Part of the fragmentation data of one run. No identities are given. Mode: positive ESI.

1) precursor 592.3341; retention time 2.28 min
59.0627   77 / 119.0862   47 / 133.0637   12 /
295.1917   179 / 295.2123   18 / 313.2062   63 /
339.2510   25 / 356.2744   13 / 461.3628   22 /
479.0495   58 / 495.0786   174 / 495.3154   15 /
531.2670   35 / 531.2778   23 / 531.2921   26 /
532.1613   36 / 532.3445   36 / 533.2564   24 /
549.6598   12 / 551.1392   128 / 551.2351   69 /
551.4298   233 / 556.4669   12 / 557.4490   93 /
569.1669   43 / 575.4676   81 / 590.4492   13 /
592.3383   1000

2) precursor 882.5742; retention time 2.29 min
119.0872   34 / 133.0820   57 / 151.0937   21 /
195.1221   255 / 350.3238   44 / 351.3376   57 /
352.3295   25 / 377.3286   620 / 394.3517   1000 /
531.2739   54 / 532.2778   260 / 532.3151   31 /
533.2802   322 / 549.3055   91 / 550.2719   24 /
550.3072   88 / 550.3281   32 / 822.5132   39 /
865.5877   50

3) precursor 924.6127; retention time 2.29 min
195.1222   366 / 377.3250   653 / 394.3510   1000 /
411.0451   27 / 531.2733   89 / 548.3138   35 /
865.6157   27 / 924.6184   22

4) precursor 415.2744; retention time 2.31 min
119.0864   32 / 295.1940   1000 / 313.2059   229 /
355.2176   219 / 373.2267   41 / 415.2800   182

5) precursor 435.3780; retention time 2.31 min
59.0622   1000 / 136.9303   129 / 183.0415   150 /
229.0046   494 / 295.2131   190 / 296.1924   254 /
313.2046   587 / 375.3238   214 / 399.3110   368 /
417.3393   151

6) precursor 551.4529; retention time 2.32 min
59.0620   27 / 119.0858   118 / 120.0886   82 /
121.0974   24 / 133.0642   30 / 237.1586   40 /
238.1644   36 / 266.1403   20 / 294.9945   35 /
295.1942   1000 / 309.1320   37 / 313.2049   208 /
399.2100   37 / 413.3233   35 / 414.1963   32 /
491.2284   31 / 533.4619   22 / 534.2850   573

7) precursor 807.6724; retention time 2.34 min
184.0779   20 / 295.1945   558 / 313.2057   125 /
489.2234   75 / 490.2265   123 / 491.2202   170 /
546.3495   28 / 551.2402   74 / 551.4355   1000 /
569.4299   38 / 569.4507   85 / 687.3402   82 /
687.3610   23 / 747.3903   32 / 747.4249   34 /
747.4796   105 / 807.6705   498

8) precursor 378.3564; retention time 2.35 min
89.0596   29 / 98.9776   20 / 133.0854   47 /
151.0949   124 / 179.1067   20 / 249.1926   24 /
255.2385   16 / 279.0912   13 / 283.0029   17 /
296.2044   44 / 343.2495   38 / 378.3614   1000

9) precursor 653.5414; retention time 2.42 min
59.0630   119 / 123.0909   11 / 184.0726   5 /
195.0346   9 / 295.1945   18 / 296.1996   15 /
459.2458   5 / 459.3372   12 / 459.3595   5 /
489.2240   36 / 552.4373   28 / 556.4382   6 /
580.2278   12 / 593.2056   25 / 593.3812   6 /
593.4024   11 / 633.4420   21 / 636.2852   31 /
653.5444   1000

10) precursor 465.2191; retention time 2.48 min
119.0843   65 / 131.0854   23 / 133.0951   21 /
145.1033   27 / 149.0531   21 / 193.1002   28 /
195.0378   40 / 197.0714   40 / 205.0991   41 /
208.1277   61 / 219.1158   38 / 220.1240   417 /
223.1487   225 / 225.0659   91 / 235.1480   993 /
236.1198   25 / 236.1597   55 / 237.1616   168 /
237.1793   38 / 251.1390   48 / 281.1055   117 /
299.1249   34 / 313.1294   47 / 331.1441   1000 /
361.2062   35 / 403.2096   21 / 405.2120   33 /
465.2249   114

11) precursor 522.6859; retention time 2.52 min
60.0844   36 / 104.1078   251 / 125.0044   175 /
184.0742   1000 / 240.0894   73 / 258.1044   75 /
459.2144   67 / 468.3948   102 / 500.8030   140 /
501.3961   70 / 504.3487   386 / 504.3964   141 /
505.4271   70 / 506.3546   106

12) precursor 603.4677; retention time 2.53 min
321.2097   1000 / 339.2206   198 / 603.4641   721

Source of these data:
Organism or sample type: Homo sapiens
This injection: method: positive mode; material: serum; clinical group: stopped therapy within 6 months due to arthralgia; time: 3 months; treatment: aromatase inhibitor therapy
Data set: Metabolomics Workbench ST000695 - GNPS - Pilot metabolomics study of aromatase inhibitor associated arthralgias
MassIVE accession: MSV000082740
